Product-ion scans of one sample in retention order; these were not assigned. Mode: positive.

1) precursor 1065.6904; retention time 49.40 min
strong (>30%): 903.5485 488.9681 1047.5739
medium (5-30%): 735.4673 909.7511 905.7816 599.6256 737.4951 1020.7544 543.4620 1022.6523 809.3790 308.1766 1039.3943 740.7885 381.1923
weak (<5%): 749.2285 665.3512

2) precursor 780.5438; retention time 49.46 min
strong (>30%): 184.0389
medium (5-30%): 721.5565 763.6663 597.4354

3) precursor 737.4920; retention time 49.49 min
strong (>30%): 184.1530 482.3928 556.5171 719.7156 640.5087
medium (5-30%): 679.5992 692.9855 718.8221 604.5366 566.7041 595.5698 576.5396 545.4603 450.7426 510.1732 286.8760 476.8968 483.2724 557.6589 694.9662 527.5404 680.5320

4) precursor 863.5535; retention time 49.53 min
strong (>30%): 845.7361 603.6616 520.7188
medium (5-30%): 846.6278 539.5131 803.7349 581.3871 538.4500 589.5509 525.1475 401.3092 617.6031 519.4323 398.4122 564.4288 699.6147 427.3041 591.6052 521.4828 569.3578 566.2543 804.8708

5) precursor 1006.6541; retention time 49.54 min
strong (>30%): 264.2654
medium (5-30%): 282.2757 520.5022 252.2657 504.5074 265.2690 502.4918

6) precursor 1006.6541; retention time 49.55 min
strong (>30%): 520.5056 502.4917 264.1927 844.6198
medium (5-30%): 682.5823 504.5529

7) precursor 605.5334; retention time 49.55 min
strong (>30%): 605.5326 95.0844 109.0998 121.0995 135.1150 97.1000
medium (5-30%): 96.0877 266.2523 265.2491 149.1303 111.1155 110.1031 122.1028 136.1185 123.1153 107.0842 98.1033 248.2419 93.0688 150.1336 247.2385 124.1187

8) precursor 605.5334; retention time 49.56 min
strong (>30%): 266.2519 265.2480 322.3319 267.2960
medium (5-30%): 531.6178 247.2755 321.1560 248.2538 323.3879 135.1515 549.4962 165.1197 587.6708 223.2002 325.2970
weak (<5%): 577.6632 163.1024 201.1601

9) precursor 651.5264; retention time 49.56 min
strong (>30%): 651.5246 95.0844 91.0531 131.0838 109.0998 93.0687 119.0840 105.0686 117.0683 145.0992
medium (5-30%): 184.0706 97.1000 107.0842 133.0994 123.1152 159.1146 341.3006 121.0996 129.0681 143.0835 111.1154 147.1148

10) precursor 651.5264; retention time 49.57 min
strong (>30%): 341.2825
medium (5-30%): 367.2771 169.0624 171.0608 213.1356 199.1237 293.1799 201.1403 141.0489 197.1408 634.6269 225.1984
weak (<5%): 633.3126 173.1040 187.0542

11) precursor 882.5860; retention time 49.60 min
strong (>30%): 286.9870 577.6749 864.6636 287.9579
medium (5-30%): 865.6744 184.0122 873.0822 795.5548 824.8394 571.5426 208.0007 283.2276 615.3561 566.5479 584.7276 583.8075 878.6893 506.3591 703.9241 822.8811 726.6106 540.5057

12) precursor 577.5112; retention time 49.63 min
strong (>30%): 577.5107 95.0844 109.0998
medium (5-30%): 97.1000 121.0996 135.1150 123.1152 265.2489 111.1155 149.1305 137.1306 239.2332 247.2388 151.1459 107.0841 93.0687 237.2178
weak (<5%): 163.1459 219.2074 165.1620 153.1253 139.1098

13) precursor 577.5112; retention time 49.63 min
strong (>30%): 265.2437 239.1675
medium (5-30%): 237.1995 321.3935 267.2889 247.2160 503.5932 559.5314 135.1138 569.1245 149.1792 137.1456 293.3080 123.0859 521.6287 560.6367 341.2849
weak (<5%): 249.2752 219.1503 151.1605

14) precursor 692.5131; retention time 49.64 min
strong (>30%): 184.0883
medium (5-30%): 674.6857

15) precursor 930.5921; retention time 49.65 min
strong (>30%): 287.0677 872.7234 771.5535 831.6260 809.7384 885.7739 816.9039 688.5719 731.8436 543.4706 913.4731 901.4916 671.4969 585.1897
medium (5-30%): 360.2918 826.0981 858.8121 276.1061 487.3582 668.4824 794.9369 240.0330

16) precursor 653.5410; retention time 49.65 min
strong (>30%): 95.0844 91.0532 119.0841 105.0686 93.0688 121.0996 109.0999 107.0842 135.1151 133.0994 97.1000
medium (5-30%): 131.0839 147.1147 117.0684 145.0992 149.1306 123.1154 111.1154 203.1768 163.1455 99.0791 161.1301

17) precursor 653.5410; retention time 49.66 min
strong (>30%): 371.3037 339.3197 265.1577 321.3341 297.3198
medium (5-30%): 159.1785 597.4294 163.1304 233.1829 201.1020 145.1210 353.3445 215.2295 579.7331 157.0441 397.3502 171.1980 161.1463 147.1494 370.1770 241.2249 229.2268

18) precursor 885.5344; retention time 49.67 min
strong (>30%): 283.0152
medium (5-30%): 603.5265 184.0709
weak (<5%): 265.0048

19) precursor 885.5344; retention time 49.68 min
strong (>30%): 282.9810 625.5568 603.5502
medium (5-30%): 643.6623

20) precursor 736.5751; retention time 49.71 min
strong (>30%): 482.3935 483.4019
medium (5-30%): 184.0793 556.6035 678.5249 718.6527 185.0645 719.6909 717.5757
weak (<5%): 464.3456

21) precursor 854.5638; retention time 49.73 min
strong (>30%): 753.5811 184.0445 836.1289
medium (5-30%): 655.5224 700.5381 633.8214 221.9409 669.6230 797.5306 544.4667 754.4479 634.5564 567.8059 809.3518 453.5483 818.9875 438.9421 569.6459 767.3146 485.3278
weak (<5%): 780.7554 303.0401

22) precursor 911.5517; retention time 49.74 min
strong (>30%): 341.3004 184.0702 311.2323 367.2576 283.0148 293.2231
medium (5-30%): 651.5237 911.5538 95.0842 269.2231 213.1613 749.5045 284.0190 171.1137 185.1293 669.5460 283.2409 157.0993 109.0999 385.2693 93.0689 225.1591

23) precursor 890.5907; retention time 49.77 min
strong (>30%): 691.5016 789.4004
medium (5-30%): 872.8475 790.5225 832.6019 672.3729 827.9595 633.7203 549.1293 692.5905 858.4006 873.7589 605.5919
weak (<5%): 871.7343 689.7275 731.5658 834.6855 705.5840 846.7560

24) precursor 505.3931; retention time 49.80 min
strong (>30%): 487.4718 351.3747
medium (5-30%): 445.2473 488.4534 463.3997 428.3107 390.3090 377.2870 460.2968 477.4579 216.1505 165.1139 334.3627 473.1582 483.1543 300.0863 497.2272 464.4796 342.2423 406.2487

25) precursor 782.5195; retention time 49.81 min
strong (>30%): 184.0705
medium (5-30%): 185.0740 102.0536 583.4995 186.0751
weak (<5%): 509.4637

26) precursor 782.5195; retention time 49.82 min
strong (>30%): 583.4948 723.5355 184.0482 681.6494 764.6526
medium (5-30%): 700.4432 601.6346 564.4053 185.1607 575.5114 580.2595 765.5394 585.0559 411.3262 261.8962 740.6699 525.3538 563.3509 346.2058 670.5343 598.7953 359.1699

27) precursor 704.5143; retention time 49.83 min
strong (>30%): 184.1034
medium (5-30%): 185.0568 688.4448 640.9913 642.5474 448.2499 661.6367 477.3018 618.6996 607.6088
weak (<5%): 522.7159

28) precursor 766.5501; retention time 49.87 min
strong (>30%): 625.5397 748.6161 749.6521 184.0729
medium (5-30%): 577.5479 707.1682 403.3180 734.6653 184.9524 608.4814 364.3063 652.2354
weak (<5%): 708.7241 390.3376 690.5706 475.3452 476.3089

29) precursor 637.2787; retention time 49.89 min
strong (>30%): 581.3132
medium (5-30%): 449.1399 450.2041 393.0567 257.0211 618.7661
weak (<5%): 311.9381

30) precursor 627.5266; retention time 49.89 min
strong (>30%): 339.2847 627.5256 95.0844 341.3007 121.0996 109.0998 93.0688 135.1150 107.0842 97.1000
medium (5-30%): 119.0840 123.1153 91.0531 105.0686 149.1306 133.0994 131.0838 265.2490 205.1920 163.1462 271.2382 203.1764

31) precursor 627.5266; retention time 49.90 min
strong (>30%): 339.3368 341.2213
medium (5-30%): 345.3395 203.0910 271.1561
weak (<5%): 395.4386

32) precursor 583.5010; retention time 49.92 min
strong (>30%): 95.0844 279.2647 93.0688 121.0996 105.0687 107.0843 91.0532 97.0638 109.0999 119.0843 133.0995 135.1149 219.1713 131.0840
medium (5-30%): 145.0993 583.4987 97.1000 123.1153 159.1148 117.0686 285.2191 147.1148

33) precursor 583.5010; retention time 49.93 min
strong (>30%): 279.2694 565.4755 491.5348
medium (5-30%): 509.5919 285.2541 269.2277 277.2529 267.2279 547.5972 201.1308 492.7038 493.4868
weak (<5%): 471.5644 175.1799 287.2683 523.6238 203.2480 373.3507

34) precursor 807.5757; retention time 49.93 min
strong (>30%): 184.0707
medium (5-30%): 185.0743 222.0105

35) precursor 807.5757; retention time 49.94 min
strong (>30%): 807.5720 184.0569 589.3959
medium (5-30%): 588.4277 706.4596 221.9524 370.1606 789.5927 185.0896 525.2435 744.1036 622.5468 623.6797 586.6236 566.4077 577.5325 371.1501 608.5526 445.2071 748.6038 765.6072 599.5210

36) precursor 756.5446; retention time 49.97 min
strong (>30%): 183.9899
medium (5-30%): 184.9843 699.3328
weak (<5%): 740.0059 698.4862

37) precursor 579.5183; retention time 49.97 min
strong (>30%): 579.5177 95.0844 109.0999 97.1000
medium (5-30%): 123.1153 96.0877 121.0996 135.1150 110.1033 266.2524 265.2491 137.1306 111.1154 149.1306 124.1186 239.2338 240.2368 98.1034 136.1184 122.1028 107.0842 151.1459

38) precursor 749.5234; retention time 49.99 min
strong (>30%): 577.6067 184.0068 732.0221
medium (5-30%): 651.7094 392.4673 524.5376 485.4322 741.1680 693.3357 496.3805 353.1088 695.7932 337.2015 452.2266 443.5354 393.7895 609.5964 718.4714 707.4468 691.2360 438.2823 628.4098

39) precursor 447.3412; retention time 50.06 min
strong (>30%): 289.1649 141.1671
medium (5-30%): 429.5197 307.2324 149.1069 387.6677 165.1338 391.1678

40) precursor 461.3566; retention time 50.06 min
strong (>30%): 303.1559 289.1339 155.1465 141.0188
medium (5-30%): 443.4858 85.1194 452.7132 445.5394 149.0118 417.3527
weak (<5%): 293.3656 321.3335

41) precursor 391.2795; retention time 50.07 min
strong (>30%): 373.4420 279.1492 149.0544
medium (5-30%): 303.2986 381.9038 330.2312 241.1714 331.1006 219.1285 261.1447 265.0707 372.3986 313.2730 250.9119 307.3312 272.3013 347.3094 289.1143 123.1285 273.3004 205.1389
weak (<5%): 335.1945

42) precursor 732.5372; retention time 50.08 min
strong (>30%): 183.9931
medium (5-30%): 185.0751 186.0898 715.6544 340.2314 714.6357
weak (<5%): 587.5015 659.8899

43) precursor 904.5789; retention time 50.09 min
strong (>30%): 887.8416 886.5841 845.8208 846.8542 577.5428 868.8317 605.6988 885.6515
medium (5-30%): 584.6385 844.7882 830.9830 662.3824 776.4708 184.0716 628.7339 497.4289 322.2316 546.6080 799.7621 549.4264 359.0863 759.7656

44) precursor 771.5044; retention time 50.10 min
strong (>30%): 195.0001
medium (5-30%): 577.5109 184.0708
weak (<5%): 599.4920

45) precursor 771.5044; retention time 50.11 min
strong (>30%): 599.6133 194.8944 577.5651
medium (5-30%): 771.5151 617.6776 515.3808 184.0480

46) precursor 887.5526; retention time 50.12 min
strong (>30%): 283.0148 184.0706 341.3004
medium (5-30%): 284.0175 627.5199 343.2596 605.5322 285.0195 269.2229 287.2325 189.1603 577.4918
weak (<5%): 353.3607 855.0309 775.5647 469.2086 632.2161 519.1680 670.4395

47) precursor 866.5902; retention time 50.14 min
strong (>30%): 609.6533 765.6438 258.0104
medium (5-30%): 681.5482 848.7982 648.4015 806.5399 849.5491 667.4313 660.6256 430.1991 542.5450 723.6726 485.4382 820.5083 830.6663 807.5988 794.6154
weak (<5%): 678.3947 732.6053 571.3581 834.5929

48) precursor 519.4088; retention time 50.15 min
strong (>30%): 284.1111 413.2541 501.4218 445.3097 473.3249 179.9979 504.2150 411.9017 210.1313
medium (5-30%): 457.2055 358.3845 212.1226 463.2343 461.3141 407.4288 310.1997 395.3018 503.1228

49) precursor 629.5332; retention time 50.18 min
strong (>30%): 342.3037 629.5334 95.0844 343.3064 109.0998 341.3000 119.0840 91.0530 105.0685 121.0995 97.1000 123.1153
medium (5-30%): 133.0993 93.0687 120.0873 96.0876 203.1767 135.1149 204.1798 107.0841 106.0718 147.1142

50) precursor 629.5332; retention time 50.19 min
strong (>30%): 342.3100 343.3207 341.2995
medium (5-30%): 270.1913 269.1807
weak (<5%): 204.2306

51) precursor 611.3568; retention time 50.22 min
strong (>30%): 499.2328
medium (5-30%): 555.2942 443.1712

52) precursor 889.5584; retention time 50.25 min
strong (>30%): 629.6372
medium (5-30%): 628.6183 627.6173

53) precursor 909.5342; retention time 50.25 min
strong (>30%): 283.0151
medium (5-30%): 649.5080 627.5258 341.3007
weak (<5%): 265.0047

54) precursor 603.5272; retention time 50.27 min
strong (>30%): 603.5260 95.0844 109.0998
medium (5-30%): 121.0996 135.1150 97.1000 265.2491 123.1153 149.1305 111.1154 247.2387 93.0688 107.0842 137.1306 151.1460 163.1460
weak (<5%): 165.1618 153.1250 133.0992 239.2332 177.1613 175.1457

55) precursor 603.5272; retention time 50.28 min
strong (>30%): 265.2096
medium (5-30%): 529.5433 319.3694 247.2716 175.1857 347.3499 321.3242 163.2020 273.3328 149.1724 530.5046 267.2751 137.0343 263.2732 237.3006 133.1395 291.3582 147.0650
weak (<5%): 547.6942 239.2552 219.1147 245.2551

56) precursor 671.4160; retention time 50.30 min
strong (>30%): 612.4780 613.4683 653.6318
medium (5-30%): 480.4294 626.6170 659.8873 655.7981 491.5856 547.5816 490.5483 642.9014 489.6591 617.2178 611.4084 509.6145 453.3279 467.4341 615.4432 483.3470 375.1195 652.1279 654.3082

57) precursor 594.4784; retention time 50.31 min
strong (>30%): 104.1057 184.0707
medium (5-30%): 124.9982
weak (<5%): 594.4774

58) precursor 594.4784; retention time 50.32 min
strong (>30%): 576.4779 580.0721 535.5974 184.2180 183.1311 517.6015 425.2548
medium (5-30%): 114.0146 240.0809

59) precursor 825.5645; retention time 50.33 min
strong (>30%): 808.0713
medium (5-30%): 637.8928 408.9538 559.5739 795.4232 621.2429
weak (<5%): 803.4149

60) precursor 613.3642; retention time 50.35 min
strong (>30%): 501.2389 500.2359
medium (5-30%): 557.3004 445.1778 444.1744 499.2333

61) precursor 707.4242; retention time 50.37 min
strong (>30%): 184.0706 97.0748
medium (5-30%): 185.0743 186.0751

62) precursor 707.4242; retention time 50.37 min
strong (>30%): 183.9823 185.0515
medium (5-30%): 689.5262 690.6332 186.0336 539.8815 395.1931 454.4219 672.2993 552.2736 671.6156 483.8000 527.5629 611.4602
weak (<5%): 691.6853 311.3189 564.4387 651.2819 523.3145

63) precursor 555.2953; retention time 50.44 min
strong (>30%): 443.1712 499.2330 387.1097
medium (5-30%): 367.1413

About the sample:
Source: Homo sapiens
Mass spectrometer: LTQ Orbitrap Velos
Preparation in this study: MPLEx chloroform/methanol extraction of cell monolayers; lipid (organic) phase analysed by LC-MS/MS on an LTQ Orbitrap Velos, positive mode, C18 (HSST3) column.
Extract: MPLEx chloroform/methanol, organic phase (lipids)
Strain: Calu-3
Material: cultured lung cells, lipid extract
Time: 0 h
Method: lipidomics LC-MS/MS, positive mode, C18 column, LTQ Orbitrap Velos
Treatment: pandemic H1N1 influenza virus (Cal04)
Project: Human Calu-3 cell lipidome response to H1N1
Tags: omics, lipidomics, H7N9
